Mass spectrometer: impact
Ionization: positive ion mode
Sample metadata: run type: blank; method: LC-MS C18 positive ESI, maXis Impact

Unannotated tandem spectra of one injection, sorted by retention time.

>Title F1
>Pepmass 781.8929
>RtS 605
m/z,RelativeIntensity
87.051,49
99.087,24
108.092,28
117.097,100
157.109,35
157.128,34
175.136,81
186.129,38
215.149,25
233.178,41
313.201,25
380.247,47
389.255,55
409.272,49
409.773,35
438.291,51
438.798,33
447.298,68
467.305,48
467.815,51
496.334,82
496.838,28
505.338,53
525.353,38
554.374,28
563.380,49
583.401,25
583.895,30
621.419,56
622.416,26
679.456,55
737.506,45
778.865,31
779.205,38
779.540,39
780.275,39

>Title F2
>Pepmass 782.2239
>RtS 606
m/z,RelativeIntensity
87.051,51
99.086,35
108.089,24
117.096,100
118.101,23
157.109,38
157.127,31
175.137,56
186.128,40
215.150,28
233.178,44
313.202,29
380.249,27
389.255,36
409.273,36
429.287,28
438.293,66
438.792,43
447.293,53
467.311,52
496.330,58
496.833,37
505.340,46
525.353,55
525.858,29
526.345,24
554.369,39
563.382,52
564.388,25
583.399,39
583.899,24
612.414,37
621.424,53
679.461,42
737.504,70
779.531,42

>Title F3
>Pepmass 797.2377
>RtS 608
m/z,RelativeIntensity
99.087,50
108.091,26
115.080,32
117.095,97
175.139,100
179.122,28
233.180,51
313.203,37
380.248,30
389.256,50
402.264,35
409.267,33
431.281,31
433.280,35
438.287,47
447.292,54
467.310,28
489.323,46
496.332,33
496.836,29
505.335,31
525.348,47
547.365,36
549.363,31
563.382,33
607.402,27
621.419,45
634.431,27
665.443,35
679.460,27
723.483,33
737.498,33
738.513,26
781.522,32
793.485,28
795.549,70

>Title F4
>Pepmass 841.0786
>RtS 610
m/z,RelativeIntensity
87.050,100
115.081,14
117.095,29
157.128,17
175.138,26
186.129,22
200.125,16
203.132,44
204.138,13
215.151,23
229.147,14
233.178,17
261.173,17
351.230,14
380.252,29
389.253,18
409.264,14
438.292,45
447.300,23
467.318,22
467.806,13
496.333,25
505.340,27
525.353,23
525.853,16
563.388,21
583.397,20
612.413,14
670.457,14
679.463,21
737.504,17
783.881,43
784.206,24
784.548,24
795.544,21
823.530,13

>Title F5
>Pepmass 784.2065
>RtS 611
m/z,RelativeIntensity
87.050,10
117.096,15
157.125,16
175.137,16
186.129,12
215.149,9
233.178,10
313.203,7
351.232,7
380.251,16
389.256,19
409.273,27
409.774,18
438.292,23
438.792,11
447.296,19
448.297,8
467.311,27
467.815,9
496.331,24
496.833,14
505.338,19
525.352,21
525.855,12
554.372,17
554.873,8
563.380,19
564.385,9
583.393,15
583.890,8
612.418,10
621.421,12
641.438,9
679.462,18
737.504,16
784.214,100

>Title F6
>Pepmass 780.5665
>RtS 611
m/z,RelativeIntensity
87.051,39
99.085,35
115.081,53
117.097,81
157.126,32
175.139,83
186.130,41
215.153,33
233.179,40
351.227,33
380.250,83
380.749,32
389.252,64
409.270,100
409.778,31
438.292,92
438.793,39
447.295,72
467.310,93
496.330,85
505.336,60
525.356,53
525.860,41
554.379,62
554.878,57
563.378,53
583.394,41
583.895,40
612.412,49
621.418,54
679.463,76
737.503,62
738.510,33
777.538,87
778.038,59
778.535,65

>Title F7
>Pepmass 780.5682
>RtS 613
m/z,RelativeIntensity
87.050,44
99.085,35
117.097,79
157.125,23
175.137,56
186.128,26
233.179,47
313.202,26
351.225,30
380.252,47
389.254,52
409.268,61
409.771,34
438.290,81
438.792,35
447.298,87
467.315,97
467.811,39
468.315,24
496.329,77
496.834,48
505.337,50
525.356,50
525.857,32
554.375,41
554.874,33
563.375,45
583.394,48
583.894,24
612.419,28
621.419,53
679.471,46
737.502,51
777.541,100
778.039,66
778.545,35

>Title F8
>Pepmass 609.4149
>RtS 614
m/z,RelativeIntensity
117.096,7
175.138,6
216.928,5
447.304,6
609.413,100

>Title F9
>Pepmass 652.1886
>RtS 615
m/z,RelativeIntensity
115.079,6
157.125,6
175.138,11
380.243,10
381.745,5
402.257,6
409.265,6
409.768,6
410.263,8
438.283,7
447.295,16
449.274,7
467.303,14
496.336,18
496.831,8
497.339,9
505.337,7
525.349,8
554.384,6
554.875,8
555.366,7
555.871,6
563.373,6
583.898,10
584.398,6
621.423,9
623.393,7
641.432,6
649.414,13
652.193,100

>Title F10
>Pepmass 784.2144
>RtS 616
m/z,RelativeIntensity
87.049,10
117.097,19
157.127,9
175.137,13
186.130,11
215.150,9
233.181,13
313.202,8
342.221,7
351.223,9
380.246,15
380.749,7
389.252,14
409.271,23
409.773,10
438.291,32
438.798,15
447.295,18
467.309,30
467.809,10
496.332,24
496.835,10
505.332,14
525.352,19
525.858,10
554.375,13
554.875,7
563.391,7
583.395,15
583.903,8
612.414,17
621.421,12
679.461,11
737.504,18
738.508,9
784.211,100

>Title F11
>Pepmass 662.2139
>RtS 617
m/z,RelativeIntensity
117.096,40
175.141,89
226.955,42
233.174,32
377.220,35
380.252,74
389.247,47
402.265,53
409.268,75
409.774,40
422.785,51
438.289,45
461.297,39
467.310,76
490.313,54
496.330,63
496.839,38
505.314,34
519.338,50
519.837,38
520.321,37
525.355,43
547.863,45
548.359,41
554.370,63
563.375,34
576.381,37
576.881,32
577.385,37
577.873,39
583.400,100
606.403,47
607.410,34
612.915,34
621.433,34
642.420,43

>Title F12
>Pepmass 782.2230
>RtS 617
m/z,RelativeIntensity
87.050,56
99.086,29
108.091,28
115.080,27
117.096,82
157.126,49
175.138,86
186.128,55
215.153,27
233.179,56
351.230,37
371.244,26
380.248,61
380.749,26
389.254,59
409.269,70
409.771,38
438.289,72
438.796,47
447.297,84
467.311,100
467.810,43
496.332,73
496.831,65
505.337,62
525.352,73
525.853,41
554.371,54
554.877,39
563.379,70
583.397,45
621.417,58
622.420,26
679.464,51
737.499,82
738.505,26

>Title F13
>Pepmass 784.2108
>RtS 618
m/z,RelativeIntensity
87.050,8
117.096,15
157.107,7
157.126,7
175.138,17
186.128,10
215.148,9
233.180,10
371.242,7
380.248,14
380.752,9
389.255,10
409.269,25
409.772,12
438.290,32
438.790,8
447.297,21
467.309,23
467.812,8
496.331,20
496.835,13
505.337,15
525.352,21
525.858,10
554.374,18
554.875,12
563.382,14
583.396,12
583.898,11
612.413,9
612.920,8
621.420,9
679.459,18
680.464,8
737.500,15
784.209,100

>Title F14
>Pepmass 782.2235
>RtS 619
m/z,RelativeIntensity
81.038,25
87.049,27
99.086,44
108.090,24
115.081,30
117.096,82
157.108,30
157.126,46
175.138,80
186.129,58
233.179,29
313.202,29
380.252,61
380.752,27
389.254,57
409.272,51
409.776,38
438.292,73
438.790,42
447.296,88
467.311,92
467.813,27
496.333,100
496.835,59
505.338,86
525.353,80
525.849,32
554.373,77
554.879,29
563.382,45
583.392,41
612.418,30
621.420,69
679.466,65
737.505,46
738.504,35

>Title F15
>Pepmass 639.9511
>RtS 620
m/z,RelativeIntensity
87.050,30
90.984,16
99.085,14
175.134,18
390.854,17
476.817,14
482.330,15
496.335,18
504.341,14
525.367,16
554.372,23
617.411,16
636.937,66
637.188,49
637.435,100
637.692,30
637.931,25

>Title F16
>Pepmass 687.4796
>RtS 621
m/z,RelativeIntensity
87.049,60
117.097,47
133.090,50
157.108,51
157.129,79
175.136,65
226.954,55
233.177,53
351.234,46
371.235,47
380.252,58
389.262,47
421.242,100
424.782,51
431.290,57
438.285,72
447.294,59
453.315,45
463.284,51
467.306,69
475.310,64
496.332,52
497.334,50
505.332,54
526.853,51
533.348,71
563.374,51
583.406,49
598.897,48
656.944,46
684.476,90
684.725,64
685.215,51
687.475,55

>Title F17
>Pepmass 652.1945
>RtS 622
m/z,RelativeIntensity
117.097,10
175.137,9
226.954,6
373.240,5
380.246,6
381.242,6
408.262,5
409.270,7
438.294,10
438.800,6
447.293,13
467.817,5
496.332,13
497.325,6
504.328,7
505.343,6
525.354,9
554.361,9
555.378,7
562.362,6
583.900,8
613.402,8
621.427,5
649.405,8
652.192,100

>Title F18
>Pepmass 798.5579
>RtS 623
m/z,RelativeIntensity
99.086,11
115.082,7
117.097,13
157.126,7
175.136,7
233.182,6
351.230,8
373.240,7
380.247,7
389.254,6
402.261,9
409.272,10
431.285,8
438.287,14
438.793,7
466.307,6
467.313,9
489.324,13
489.826,8
496.333,9
505.338,7
518.350,11
525.357,10
547.365,10
576.382,6
576.898,7
612.416,6
621.413,10
634.429,7
679.465,6
723.489,6
737.495,9
758.745,6
795.532,10
796.538,10
798.553,100

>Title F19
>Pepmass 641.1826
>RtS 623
m/z,RelativeIntensity
87.050,8
133.092,5
176.069,5
186.128,6
388.238,7
389.254,5
409.769,6
429.285,8
438.287,10
438.795,7
447.302,8
475.305,9
505.333,8
525.355,7
554.372,6
637.686,10
641.188,100

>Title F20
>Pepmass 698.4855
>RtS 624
m/z,RelativeIntensity
87.051,71
99.086,53
117.097,62
133.092,60
175.139,95
186.129,67
197.118,36
215.150,33
226.953,100
371.238,43
389.248,48
409.259,43
417.273,34
438.284,78
467.310,84
496.330,33
496.830,34
497.324,36
504.333,34
505.346,33
525.345,48
525.846,33
554.876,34
563.361,49
583.390,33
612.409,45
621.425,41
622.419,47
639.398,35
670.447,35
675.966,46
677.965,39
678.964,35
680.472,87
695.217,84
695.465,40

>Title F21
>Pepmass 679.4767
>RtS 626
m/z,RelativeIntensity
117.100,18
175.140,11
226.955,7
351.230,9
380.247,14
380.747,8
409.272,16
438.291,13
438.791,8
446.279,7
447.294,10
467.316,13
467.823,13
475.304,11
487.331,7
496.327,9
496.831,7
525.355,16
525.852,8
526.351,9
554.376,11
569.888,7
583.393,10
583.900,6
621.416,10
675.949,8
676.941,7
677.415,76
677.457,63
677.710,96
677.795,8
677.956,100

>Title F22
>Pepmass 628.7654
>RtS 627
m/z,RelativeIntensity
87.050,4
90.983,5
117.095,19
158.968,8
175.139,9
218.925,7
226.952,9
233.184,4
313.199,6
380.249,4
380.819,5
389.259,7
409.271,6
438.292,6
467.313,5
540.354,4
621.416,4
625.418,5
628.763,100

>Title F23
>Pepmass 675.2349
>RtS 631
m/z,RelativeIntensity
115.081,53
117.096,73
226.957,30
389.256,37
409.272,75
409.773,33
431.289,44
438.288,59
438.789,28
447.291,52
467.309,59
467.808,33
482.316,29
489.321,51
493.339,30
496.330,55
496.827,29
505.339,45
525.357,55
525.853,53
554.373,62
583.397,39
583.897,51
612.408,43
613.413,40
613.917,28
621.422,36
635.411,33
673.467,90
673.712,100

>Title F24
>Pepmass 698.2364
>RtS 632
m/z,RelativeIntensity
81.036,55
87.050,68
99.085,60
115.082,44
117.098,59
175.137,68
226.954,88
233.182,39
255.157,40
313.203,37
380.242,46
389.246,40
402.760,41
409.266,41
431.289,39
438.293,52
438.791,51
496.330,51
504.335,44
505.339,46
525.353,48
533.348,46
554.373,72
563.368,60
583.901,40
621.418,56
639.395,51
649.421,45
677.709,40
677.959,43
678.469,46
680.721,38
694.984,49
695.227,100
695.453,58
695.726,66

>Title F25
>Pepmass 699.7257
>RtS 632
m/z,RelativeIntensity
87.052,10
99.086,8
115.079,14
117.095,15
133.089,10
157.124,8
158.968,9
175.137,8
177.120,9
226.954,26
233.181,7
366.231,8
389.251,7
409.275,8
409.768,7
417.264,9
438.292,16
447.295,10
467.313,9
467.816,9
496.335,11
496.846,7
497.332,11
504.826,7
525.358,8
525.853,7
554.376,16
583.904,8
621.405,10
650.428,8
670.453,7
679.449,12
680.465,7
697.449,7
699.727,100

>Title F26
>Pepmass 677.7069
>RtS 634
m/z,RelativeIntensity
117.096,21
175.138,10
351.229,8
380.754,13
389.249,9
409.268,11
409.771,11
424.273,9
431.282,8
438.286,9
438.795,13
447.295,15
467.311,19
467.806,10
487.334,9
496.331,20
496.844,8
519.332,10
525.355,16
548.357,8
554.375,18
554.876,16
583.396,15
583.904,9
612.919,8
621.428,12
641.434,9
670.455,7
675.451,17
675.953,9
677.710,100

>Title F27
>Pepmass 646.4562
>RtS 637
m/z,RelativeIntensity
90.984,40
117.097,97
157.107,40
157.132,33
175.138,100
186.128,39
216.928,79
233.179,41
313.202,47
342.224,41
380.243,31
389.251,48
409.271,61
429.282,41
447.296,29
496.331,49
497.330,34
505.334,31
525.351,41
563.383,32
583.391,34
583.891,44
612.420,39
621.422,30
643.427,33

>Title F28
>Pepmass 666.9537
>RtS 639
m/z,RelativeIntensity
87.051,21
115.080,8
117.097,10
158.968,9
186.129,10
226.957,30
233.173,7
351.230,7
371.244,7
402.768,9
409.261,10
409.777,8
439.289,8
447.300,10
460.306,9
467.309,11
467.811,8
468.300,8
477.300,9
496.331,16
496.838,10
504.334,7
505.332,10
507.321,8
518.341,11
525.348,8
526.349,8
540.374,9
554.383,9
583.382,8
621.421,18
651.437,12
663.463,16
666.955,100

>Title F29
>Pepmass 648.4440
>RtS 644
m/z,RelativeIntensity
87.050,8
99.085,5
115.082,5
117.097,11
186.131,7
216.929,9
233.179,7
380.244,10
389.252,11
409.276,9
429.284,5
438.291,15
447.295,11
448.294,6
467.312,7
475.304,6
505.333,7
525.355,13
525.853,8
563.374,6
583.392,7
621.421,7
641.437,5
644.944,11
646.425,13
646.924,13
648.441,100

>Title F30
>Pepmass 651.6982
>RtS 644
m/z,RelativeIntensity
117.099,8
175.137,7
216.926,9
226.950,7
351.226,8
371.244,7
380.249,11
380.752,6
389.252,11
409.268,6
429.285,9
438.286,12
458.306,6
467.311,12
467.808,8
495.328,6
496.327,6
496.835,11
505.338,7
525.357,12
554.374,8
583.398,8
612.420,8
641.428,8
648.111,39
648.441,100
648.779,61
649.113,26
649.431,19
651.700,63
